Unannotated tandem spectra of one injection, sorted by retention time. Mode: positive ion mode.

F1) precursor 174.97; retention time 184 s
[48.42,32] / [54.83,28] / [66.91,29] / [90.98,32] / [97.99,34] /
[116.93,29] / [116.97,44] / [120.93,31] / [125.97,37] / [128.95,32] /
[133.98,44] / [134.94,70] / [136.94,29] / [138.94,71] / [138.97,49] /
[140.96,34] / [143.48,31] / [148.95,50] / [156.96,56] / [165.63,27] /
[166.93,32] / [174.97,100]

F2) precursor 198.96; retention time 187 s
[47.84,18] / [61.07,27] / [87.06,22] / [87.20,24] / [92.11,22] /
[100.28,20] / [101.96,20] / [105.24,24] / [120.27,29] / [120.96,36] /
[122.97,20] / [132.90,26] / [134.94,24] / [138.96,54] / [140.96,42] /
[156.96,100] / [157.96,21] / [158.97,34] / [166.47,21] / [174.98,33] /
[176.98,23] / [192.98,21]

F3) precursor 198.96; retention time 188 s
[46.53,18] / [56.44,17] / [94.81,17] / [116.93,28] / [116.97,17] /
[120.95,55] / [122.95,45] / [124.03,18] / [134.94,20] / [138.96,81] /
[140.96,56] / [152.95,17] / [156.96,69] / [157.96,18] / [158.97,66] /
[160.98,18] / [163.96,18] / [168.97,17] / [174.97,100] / [175.98,19] /
[176.98,58] / [194.91,33]

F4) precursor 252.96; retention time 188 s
[80.80,16] / [90.89,16] / [138.97,19] / [156.97,17] / [163.40,19] /
[165.90,15] / [165.92,21] / [170.17,17] / [173.12,19] / [181.07,17] /
[186.40,16] / [198.37,16] / [198.93,100] / [199.93,15] / [200.93,18] /
[203.94,31] / [208.93,22] / [216.94,87] / [222.42,16] / [234.95,74] /
[235.95,20] / [252.96,28]

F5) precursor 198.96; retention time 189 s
[62.70,19] / [73.95,21] / [87.95,28] / [116.93,23] / [118.93,41] /
[120.95,100] / [122.95,33] / [133.01,21] / [134.94,32] / [138.95,63] /
[139.95,20] / [140.96,45] / [148.95,22] / [156.97,78] / [158.97,93] /
[164.46,26] / [171.96,28] / [174.98,93] / [176.98,52] / [177.98,20] /
[178.96,27] / [194.97,20]

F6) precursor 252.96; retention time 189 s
[55.68,22] / [61.39,22] / [120.95,22] / [139.92,19] / [168.93,22] /
[180.92,34] / [191.22,22] / [198.93,61] / [208.92,27] / [212.20,20] /
[212.91,22] / [216.94,35] / [218.94,37] / [219.94,19] / [230.95,26] /
[234.95,100] / [234.98,20] / [235.97,20] / [236.94,20] / [236.96,23] /
[250.97,22] / [252.95,23]

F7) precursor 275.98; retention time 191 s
[64.61,31] / [88.95,30] / [108.97,41] / [134.94,33] / [168.92,32] /
[194.39,43] / [194.91,43] / [198.93,100] / [199.92,39] / [200.94,28] /
[201.45,30] / [220.93,39] / [225.91,40] / [229.91,37] / [231.43,29] /
[232.92,36] / [233.92,43] / [234.95,99] / [234.99,39] / [246.90,30] /
[266.81,41] / [272.92,33]

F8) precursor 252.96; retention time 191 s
[98.58,16] / [121.95,17] / [162.94,16] / [165.90,26] / [180.92,16] /
[182.90,17] / [183.91,21] / [191.93,15] / [193.94,15] / [198.92,46] /
[208.93,15] / [213.95,18] / [214.47,20] / [216.94,70] / [220.91,16] /
[222.42,17] / [224.07,15] / [224.92,15] / [234.95,100] / [236.95,42] /
[245.92,15] / [252.96,19]

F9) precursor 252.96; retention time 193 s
[99.86,21] / [118.88,24] / [140.92,20] / [146.45,23] / [169.13,24] /
[180.92,23] / [190.45,25] / [198.93,83] / [203.90,29] / [213.92,20] /
[216.94,90] / [217.93,27] / [218.93,20] / [222.67,24] / [229.92,24] /
[230.94,25] / [234.95,100] / [236.95,31] / [237.95,21] / [239.93,20] /
[246.31,21] / [252.95,45]

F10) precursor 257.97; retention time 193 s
[102.55,42] / [115.97,30] / [120.96,28] / [124.97,28] / [136.94,34] /
[146.60,30] / [152.95,30] / [156.00,32] / [170.93,28] / [174.97,32] /
[178.85,30] / [182.94,34] / [187.94,34] / [196.92,33] / [198.92,100] /
[201.28,31] / [201.94,35] / [216.98,39] / [218.93,30] / [234.94,86] /
[236.94,61] / [252.97,45]

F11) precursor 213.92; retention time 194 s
[79.58,36] / [88.95,32] / [100.95,40] / [106.97,36] / [116.97,32] /
[118.94,31] / [119.96,29] / [120.95,36] / [124.97,35] / [125.47,45] /
[130.80,36] / [133.98,100] / [134.98,33] / [136.96,32] / [138.96,34] /
[142.99,33] / [145.95,31] / [154.95,30] / [162.92,29] / [168.97,38] /
[176.92,30] / [184.95,29]

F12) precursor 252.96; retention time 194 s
[120.96,21] / [146.95,18] / [167.92,16] / [168.93,19] / [177.97,23] /
[178.94,20] / [179.93,16] / [180.92,16] / [194.90,19] / [198.92,49] /
[199.93,21] / [200.93,16] / [204.95,15] / [216.94,44] / [224.43,16] /
[228.06,21] / [234.95,100] / [236.93,16] / [239.92,18] / [243.19,16] /
[243.43,20] / [252.97,28]

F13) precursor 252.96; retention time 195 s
[137.45,11] / [153.37,12] / [154.42,11] / [174.93,12] / [176.89,11] /
[177.90,10] / [180.92,16] / [182.91,11] / [191.95,11] / [193.95,11] /
[194.91,12] / [197.04,10] / [198.93,61] / [199.92,14] / [216.94,40] /
[217.94,12] / [218.94,22] / [220.93,11] / [227.46,11] / [234.95,100] /
[235.95,21] / [252.96,29]

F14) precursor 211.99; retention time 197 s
[89.45,45] / [97.00,36] / [97.96,58] / [98.96,42] / [106.96,100] /
[115.96,75] / [116.47,39] / [124.97,69] / [127.48,37] / [130.44,36] /
[133.98,93] / [134.95,38] / [136.95,40] / [137.95,36] / [141.95,38] /
[142.98,38] / [168.99,39] / [169.95,38] / [172.97,42] / [176.98,42] /
[194.91,36] / [202.95,35]

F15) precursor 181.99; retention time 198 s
[45.48,27] / [83.79,36] / [86.84,34] / [86.97,39] / [88.28,31] /
[97.96,68] / [106.91,34] / [106.96,61] / [106.98,33] / [115.97,64] /
[116.93,53] / [118.94,32] / [120.95,27] / [124.98,41] / [133.98,100] /
[134.48,38] / [134.94,30] / [142.99,87] / [154.96,25] / [166.95,23] /
[174.97,24] / [176.98,32]

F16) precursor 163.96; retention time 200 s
[50.93,30] / [57.66,49] / [88.95,36] / [97.96,40] / [106.96,11] /
[115.97,92] / [116.93,37] / [122.95,30] / [124.98,100] / [125.73,8] /
[126.97,44] / [127.96,45] / [128.28,52] / [133.98,96] / [134.95,44] /
[134.98,59] / [138.96,42] / [142.99,60] / [151.99,56]

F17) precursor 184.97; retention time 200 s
[73.62,24] / [83.92,26] / [86.97,24] / [88.96,26] / [91.72,31] /
[97.96,38] / [107.46,26] / [115.97,30] / [116.47,27] / [116.93,29] /
[120.96,25] / [124.97,49] / [125.48,36] / [133.98,94] / [134.97,44] /
[138.96,24] / [142.98,64] / [152.95,100] / [152.97,28] / [156.95,26] /
[156.97,48] / [172.97,26]

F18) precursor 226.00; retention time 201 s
[55.12,33] / [101.95,28] / [113.23,42] / [120.96,57] / [126.97,43] /
[136.94,27] / [138.00,52] / [138.96,55] / [152.96,31] / [156.97,38] /
[160.91,33] / [161.95,40] / [170.92,28] / [182.93,32] / [184.76,30] /
[184.97,30] / [193.46,36] / [200.95,100] / [201.93,31] / [202.91,33] /
[203.95,32] / [212.93,31]

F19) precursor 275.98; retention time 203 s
[45.50,32] / [84.04,31] / [90.81,30] / [95.15,26] / [113.05,28] /
[132.97,30] / [134.96,30] / [140.92,31] / [152.96,29] / [158.95,32] /
[180.92,35] / [185.88,27] / [194.92,30] / [204.94,28] / [208.93,28] /
[216.94,50] / [219.89,27] / [226.93,30] / [234.95,100] / [247.19,27] /
[252.55,34] / [260.92,38]

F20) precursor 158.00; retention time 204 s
[71.53,20] / [89.45,26] / [95.95,33] / [101.95,29] / [106.96,60] /
[107.06,13] / [107.55,5] / [118.96,30] / [120.95,26] / [124.97,100] /
[133.98,34] / [134.00,19] / [134.94,66] / [134.98,42] / [138.97,17] /
[139.95,32] / [142.98,44] / [152.95,26]

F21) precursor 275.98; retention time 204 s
[69.82,35] / [71.28,29] / [106.64,28] / [116.93,25] / [134.95,30] /
[159.77,27] / [159.93,27] / [168.92,23] / [168.95,27] / [180.92,25] /
[180.98,25] / [185.93,30] / [194.91,32] / [198.93,27] / [216.94,46] /
[224.93,33] / [230.93,29] / [234.95,100] / [234.99,24] / [235.94,30] /
[239.93,31] / [253.95,34]

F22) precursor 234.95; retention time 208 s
[73.00,26] / [99.07,27] / [107.96,28] / [129.75,27] / [134.98,36] /
[149.43,30] / [150.98,29] / [159.48,27] / [168.92,56] / [174.98,28] /
[175.95,34] / [180.92,28] / [182.90,25] / [191.93,26] / [192.95,28] /
[193.95,35] / [198.93,67] / [199.94,24] / [216.16,43] / [216.95,62] /
[223.05,24] / [234.95,100]

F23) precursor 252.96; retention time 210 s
[63.55,14] / [115.63,14] / [131.54,14] / [146.95,17] / [150.92,18] /
[158.92,14] / [164.98,13] / [176.02,15] / [176.91,20] / [180.92,33] /
[181.92,19] / [198.93,43] / [200.93,30] / [201.95,15] / [210.93,14] /
[216.94,42] / [228.88,16] / [230.93,16] / [234.95,100] / [235.93,21] /
[236.95,21] / [252.95,28]

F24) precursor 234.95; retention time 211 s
[84.37,21] / [105.96,21] / [114.21,22] / [132.90,22] / [138.97,21] /
[142.99,30] / [148.95,20] / [156.97,21] / [158.07,22] / [174.43,31] /
[174.95,20] / [182.93,25] / [194.92,22] / [198.93,100] / [200.92,27] /
[200.95,22] / [201.95,21] / [216.94,37] / [217.94,21] / [222.94,41] /
[231.95,21] / [234.95,33]

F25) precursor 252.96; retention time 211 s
[50.16,20] / [84.93,22] / [133.98,19] / [150.91,19] / [173.31,20] /
[173.93,19] / [180.92,28] / [195.98,20] / [198.92,70] / [199.93,26] /
[202.82,18] / [208.93,31] / [209.91,21] / [216.94,79] / [217.42,22] /
[218.93,22] / [218.96,22] / [223.93,19] / [234.94,100] / [235.94,19] /
[236.96,36] / [252.97,24]

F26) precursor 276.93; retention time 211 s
[80.37,23] / [109.78,20] / [116.93,43] / [126.96,26] / [134.94,21] /
[148.82,15] / [162.33,19] / [167.91,17] / [169.92,24] / [180.92,18] /
[183.93,20] / [192.26,23] / [198.93,39] / [200.94,18] / [212.92,19] /
[216.93,23] / [217.93,19] / [234.95,100] / [235.95,21] / [236.95,24] /
[248.93,23] / [258.97,20]

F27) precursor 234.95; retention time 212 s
[60.32,30] / [73.61,35] / [120.95,48] / [125.93,30] / [142.99,34] /
[154.95,30] / [156.97,31] / [168.93,49] / [174.94,36] / [178.92,31] /
[180.92,100] / [182.91,32] / [183.91,31] / [191.95,33] / [192.03,40] /
[194.29,43] / [198.93,54] / [201.95,36] / [216.94,52] / [218.91,30] /
[218.95,30] / [234.95,49]

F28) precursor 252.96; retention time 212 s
[70.22,17] / [117.67,20] / [150.96,20] / [151.20,21] / [157.00,19] /
[159.02,20] / [164.93,17] / [184.95,20] / [194.94,21] / [198.93,100] /
[199.93,24] / [200.92,18] / [208.93,33] / [209.95,20] / [213.90,20] /
[216.94,29] / [217.97,18] / [218.93,18] / [222.13,19] / [224.91,18] /
[234.95,50] / [252.96,33]

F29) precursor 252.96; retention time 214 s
[45.77,19] / [128.44,19] / [172.93,18] / [172.97,21] / [175.47,22] /
[176.90,20] / [180.92,30] / [187.50,19] / [188.07,18] / [195.92,21] /
[198.93,74] / [198.95,25] / [199.92,27] / [200.93,19] / [204.94,20] /
[212.92,22] / [216.94,67] / [217.93,25] / [217.96,20] / [230.95,19] /
[234.95,100] / [236.94,22]

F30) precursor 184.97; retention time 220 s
[96.99,29] / [97.96,86] / [98.45,32] / [106.97,42] / [108.45,44] /
[109.99,31] / [115.97,32] / [116.93,35] / [120.94,24] / [120.95,28] /
[124.97,73] / [125.03,39] / [130.08,24] / [133.98,79] / [134.98,79] /
[136.95,29] / [142.98,100] / [156.96,32] / [156.97,35] / [172.97,34] /
[174.98,30] / [177.90,30]

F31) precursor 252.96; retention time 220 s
[99.74,20] / [109.86,19] / [116.93,23] / [121.47,17] / [137.92,19] /
[162.92,22] / [165.93,18] / [169.92,17] / [173.91,22] / [180.92,21] /
[194.91,18] / [196.91,25] / [198.93,100] / [200.93,26] / [216.94,47] /
[219.62,28] / [221.92,24] / [222.42,21] / [230.93,20] / [234.95,63] /
[236.87,21] / [252.95,39]

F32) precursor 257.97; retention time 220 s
[50.61,22] / [116.31,21] / [134.94,23] / [142.98,26] / [160.99,26] /
[172.10,28] / [189.90,21] / [198.93,47] / [199.92,25] / [200.62,23] /
[202.92,27] / [204.93,23] / [208.93,24] / [212.91,27] / [216.93,71] /
[218.94,59] / [233.41,30] / [234.92,24] / [234.95,100] / [236.94,27] /
[237.01,28] / [254.97,22]

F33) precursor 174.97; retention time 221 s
[59.37,16] / [66.80,18] / [82.10,19] / [87.96,19] / [97.96,24] /
[99.94,14] / [110.05,15] / [115.97,20] / [116.93,16] / [120.95,25] /
[124.97,28] / [130.34,25] / [133.99,30] / [136.94,17] / [138.95,80] /
[140.95,20] / [150.96,21] / [153.97,19] / [156.96,93] / [157.96,15] /
[170.97,24] / [174.97,100]

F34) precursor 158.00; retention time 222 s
[83.52,32] / [84.05,31] / [97.96,16] / [106.96,66] / [107.96,30] /
[115.97,40] / [116.93,27] / [118.94,21] / [120.94,21] / [124.97,36] /
[125.98,34] / [133.98,100] / [134.48,40] / [134.95,20] / [134.98,26] /
[135.97,27] / [138.96,27] / [143.99,28] / [145.49,29] / [148.96,31] /
[152.96,35] / [156.07,32]

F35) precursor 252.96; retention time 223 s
[80.75,25] / [83.60,28] / [114.06,29] / [123.95,28] / [127.43,33] /
[132.02,24] / [147.50,24] / [168.93,37] / [198.93,47] / [200.92,51] /
[201.94,28] / [205.01,27] / [208.93,44] / [208.96,27] / [216.51,28] /
[216.94,78] / [230.94,35] / [231.93,30] / [234.95,100] / [235.96,35] /
[236.95,27] / [252.95,40]

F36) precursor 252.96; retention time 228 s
[79.75,18] / [138.95,21] / [140.93,19] / [145.91,19] / [157.00,19] /
[186.90,18] / [194.91,19] / [198.93,74] / [199.93,27] / [200.93,28] /
[208.43,19] / [208.92,33] / [209.39,18] / [212.91,28] / [216.94,100] /
[217.94,36] / [220.90,20] / [230.59,21] / [232.93,20] / [234.95,98] /
[235.95,34] / [252.95,34]

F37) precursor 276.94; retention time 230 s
[68.01,26] / [108.06,27] / [135.95,27] / [140.96,28] / [147.97,32] /
[154.94,28] / [183.43,27] / [198.93,33] / [198.95,37] / [201.05,30] /
[204.94,34] / [208.93,27] / [212.92,38] / [213.93,48] / [216.94,41] /
[220.96,26] / [223.93,30] / [234.95,100] / [236.98,30] / [244.91,31] /
[252.96,33] / [273.88,30]

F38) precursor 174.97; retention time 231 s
[71.82,24] / [76.65,21] / [83.26,29] / [93.33,21] / [95.09,26] /
[97.33,21] / [97.96,23] / [115.99,23] / [118.97,24] / [122.96,25] /
[133.98,36] / [134.48,26] / [135.94,25] / [136.95,24] / [138.95,100] /
[140.96,32] / [147.46,20] / [154.95,27] / [156.96,53] / [157.96,24] /
[163.96,21] / [174.98,82]

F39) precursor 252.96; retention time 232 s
[51.18,19] / [77.43,19] / [162.91,21] / [174.92,23] / [176.98,23] /
[182.92,24] / [185.90,22] / [191.00,22] / [198.93,54] / [200.42,18] /
[200.93,24] / [203.91,21] / [212.92,23] / [216.94,66] / [217.93,18] /
[218.94,27] / [230.94,21] / [234.95,100] / [235.94,18] / [236.95,36] /
[252.95,22] / [252.97,33]

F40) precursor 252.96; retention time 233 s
[47.70,18] / [92.31,18] / [171.41,21] / [173.47,18] / [187.91,21] /
[190.12,18] / [193.91,18] / [198.93,64] / [199.14,19] / [199.93,24] /
[200.93,23] / [205.91,21] / [208.92,18] / [216.94,40] / [217.94,19] /
[218.93,19] / [222.93,18] / [234.95,100] / [236.94,20] / [248.93,18] /
[252.93,21] / [252.95,24]

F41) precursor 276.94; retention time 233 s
[97.32,23] / [111.54,28] / [143.95,24] / [144.93,32] / [152.95,25] /
[158.93,25] / [160.92,30] / [170.95,20] / [178.09,22] / [180.95,30] /
[182.92,25] / [183.91,25] / [198.93,100] / [198.95,23] / [199.93,21] /
[208.92,24] / [221.95,28] / [230.96,29] / [233.89,25] / [234.95,58] /
[235.94,26] / [260.88,21]

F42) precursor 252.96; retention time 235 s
[58.56,21] / [106.20,21] / [112.92,24] / [119.09,23] / [134.94,19] /
[163.97,23] / [180.93,27] / [180.95,25] / [182.92,20] / [187.90,23] /
[194.92,22] / [198.93,100] / [200.93,20] / [216.94,58] / [218.93,28] /
[230.93,23] / [232.94,29] / [234.95,99] / [236.95,64] / [247.59,20] /
[252.95,22] / [252.98,20]

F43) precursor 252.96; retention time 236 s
[110.19,35] / [134.95,47] / [180.93,39] / [184.96,32] / [185.95,36] /
[188.00,43] / [194.95,32] / [195.56,32] / [198.93,100] / [199.92,33] /
[200.95,35] / [209.95,44] / [216.94,95] / [218.44,33] / [221.92,36] /
[230.94,48] / [234.95,74] / [235.95,33] / [240.43,33] / [240.90,37] /
[248.93,43] / [252.96,51]

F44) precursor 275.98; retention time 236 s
[66.32,23] / [116.93,37] / [149.90,24] / [150.92,29] / [158.93,30] /
[180.92,34] / [181.92,25] / [198.93,68] / [200.95,24] / [202.88,24] /
[210.03,22] / [212.93,31] / [215.89,23] / [216.94,76] / [229.42,23] /
[234.95,100] / [235.96,22] / [239.92,26] / [244.91,33] / [248.93,32] /
[251.92,32] / [252.96,29]

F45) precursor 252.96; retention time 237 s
[75.15,19] / [106.49,22] / [123.01,22] / [144.91,19] / [150.91,27] /
[151.73,21] / [154.95,24] / [167.91,18] / [172.44,23] / [180.92,23] /
[181.93,19] / [198.93,58] / [208.93,20] / [212.93,18] / [216.40,31] /
[216.94,100] / [217.98,21] / [218.92,21] / [222.93,21] / [234.95,99] /
[235.95,26] / [237.94,23]

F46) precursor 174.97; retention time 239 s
[49.13,26] / [64.01,28] / [75.42,27] / [90.95,33] / [100.95,25] /
[112.44,28] / [120.94,27] / [133.98,31] / [135.48,31] / [135.95,23] /
[136.95,18] / [138.95,42] / [139.95,30] / [140.97,25] / [142.99,34] /
[144.96,31] / [152.80,18] / [152.96,21] / [156.96,88] / [164.97,35] /
[172.96,27] / [174.97,100]

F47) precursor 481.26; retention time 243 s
[214.74,23] / [249.02,20] / [250.93,17] / [254.94,24] / [262.99,12] /
[302.90,8] / [322.88,15] / [343.41,22] / [349.17,5] / [365.84,20] /
[368.50,20] / [368.88,12] / [387.88,35] / [389.35,15] / [394.86,20] /
[397.35,24] / [400.80,12] / [411.84,18] / [424.89,18] / [444.13,28] /
[481.26,100] / [481.33,20]

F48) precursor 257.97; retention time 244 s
[71.31,22] / [74.41,25] / [90.93,25] / [106.97,29] / [107.09,23] /
[130.21,24] / [138.96,25] / [170.00,21] / [180.92,29] / [194.90,25] /
[198.93,100] / [200.92,25] / [207.03,19] / [216.93,43] / [217.94,16] /
[218.94,17] / [234.94,22] / [236.95,20] / [237.93,19] / [248.92,30] /
[250.95,21] / [253.97,29]

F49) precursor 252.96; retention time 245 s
[120.95,26] / [129.18,27] / [156.97,31] / [174.97,24] / [180.93,27] /
[181.91,30] / [185.90,30] / [198.93,76] / [200.92,54] / [203.94,28] /
[208.93,24] / [212.96,27] / [214.92,24] / [216.94,62] / [221.92,28] /
[234.38,26] / [234.95,100] / [235.00,27] / [235.95,31] / [238.12,28] /
[252.94,26] / [253.13,25]

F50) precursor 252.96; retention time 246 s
[111.32,26] / [120.95,31] / [129.02,22] / [132.90,24] / [154.77,23] /
[172.97,37] / [175.98,22] / [179.54,25] / [194.93,24] / [198.93,100] /
[205.96,28] / [212.23,24] / [213.91,23] / [216.94,51] / [217.93,43] /
[218.93,23] / [234.89,29] / [234.94,89] / [235.94,37] / [236.94,23] /
[248.94,26] / [252.95,31]

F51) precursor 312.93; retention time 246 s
[155.09,58] / [196.92,47] / [198.93,46] / [221.92,64] / [227.89,46] /
[228.89,46] / [235.40,46] / [246.39,63] / [248.89,52] / [258.90,49] /
[259.44,62] / [259.89,51] / [260.90,61] / [276.91,100] / [277.91,50] /
[281.89,57] / [282.93,65] / [288.90,68] / [292.91,47] / [294.91,45] /
[296.89,46] / [312.93,66]

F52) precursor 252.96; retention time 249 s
[135.94,28] / [180.92,26] / [181.42,37] / [183.50,28] / [187.90,28] /
[189.94,26] / [195.60,26] / [198.92,77] / [199.92,39] / [199.93,31] /
[213.05,30] / [215.95,28] / [216.94,45] / [217.92,45] / [234.95,100] /
[234.98,26] / [236.94,26] / [239.92,29] / [243.18,27] / [248.95,34] /
[250.90,29] / [252.95,35]

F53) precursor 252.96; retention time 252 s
[48.33,25] / [63.34,32] / [82.52,24] / [128.94,31] / [136.95,32] /
[140.92,24] / [180.92,37] / [183.91,27] / [194.90,34] / [196.70,28] /
[198.93,100] / [199.93,29] / [206.80,24] / [216.93,46] / [216.97,28] /
[217.94,25] / [218.93,25] / [219.93,26] / [222.93,29] / [233.99,25] /
[234.95,64] / [252.96,42]

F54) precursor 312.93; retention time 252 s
[121.06,37] / [122.95,45] / [130.55,40] / [156.89,37] / [165.05,36] /
[201.57,38] / [203.92,35] / [216.85,39] / [225.13,35] / [228.89,44] /
[237.94,36] / [246.90,58] / [258.89,58] / [258.92,43] / [269.91,42] /
[276.91,100] / [277.92,41] / [278.91,59] / [294.92,77] / [295.91,50] /
[300.40,51] / [312.93,40]

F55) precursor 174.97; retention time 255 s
[48.63,21] / [51.91,37] / [54.68,38] / [95.44,23] / [116.94,48] /
[118.93,42] / [120.95,43] / [131.74,31] / [134.80,33] / [134.95,34] /
[136.97,51] / [138.95,100] / [140.96,23] / [143.02,34] / [143.48,53] /
[152.95,34] / [156.96,73] / [157.95,59] / [158.97,52] / [165.33,40] /
[168.92,34] / [174.97,75]

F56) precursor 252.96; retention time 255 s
[50.73,26] / [141.81,25] / [145.96,25] / [147.29,24] / [156.97,22] /
[157.00,27] / [158.77,32] / [165.47,22] / [165.91,28] / [176.90,28] /
[180.92,39] / [180.95,27] / [183.91,37] / [198.93,100] / [199.94,29] /
[201.93,24] / [203.91,23] / [216.94,82] / [232.95,29] / [234.95,87] /
[252.95,32] / [252.98,29]

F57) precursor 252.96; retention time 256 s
[64.51,20] / [96.94,16] / [130.99,14] / [140.91,14] / [140.98,16] /
[154.35,16] / [172.96,15] / [180.92,23] / [184.95,17] / [195.04,16] /
[198.93,14] / [208.93,16] / [216.94,71] / [217.94,14] / [218.93,16] /
[218.96,14] / [221.93,15] / [225.22,18] / [226.94,15] / [234.95,100] /
[235.96,14] / [252.95,19]

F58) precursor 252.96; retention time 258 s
[78.10,28] / [85.56,25] / [110.16,31] / [140.26,35] / [153.73,26] /
[158.40,35] / [170.93,25] / [198.93,68] / [199.42,28] / [199.91,32] /
[199.93,43] / [203.92,31] / [208.92,27] / [216.94,59] / [217.94,27] /
[218.94,31] / [230.93,35] / [232.98,26] / [234.95,100] / [235.96,41] /
[250.88,27] / [252.94,49]

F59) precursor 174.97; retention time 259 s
[66.26,37] / [77.11,40] / [99.19,31] / [112.96,31] / [118.74,44] /
[120.95,36] / [122.95,31] / [128.94,35] / [132.01,35] / [133.98,81] /
[134.94,43] / [137.09,36] / [138.95,34] / [139.92,43] / [139.95,37] /
[139.97,34] / [140.96,36] / [156.96,100] / [156.99,46] / [158.98,44] /
[164.97,36] / [174.98,77]

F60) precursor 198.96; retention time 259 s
[51.12,25] / [71.12,21] / [73.37,24] / [82.44,20] / [109.48,24] /
[111.00,21] / [114.79,28] / [120.16,27] / [120.95,65] / [121.95,21] /
[131.97,26] / [138.95,76] / [140.96,34] / [156.96,100] / [157.96,39] /
[159.97,30] / [166.93,30] / [170.81,22] / [174.98,60] / [176.98,81] /
[192.98,28] / [196.91,24]

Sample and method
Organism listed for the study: Actinomyces
Instrument: maXis
Dataset: ICBG Stuffs Upload
Accession: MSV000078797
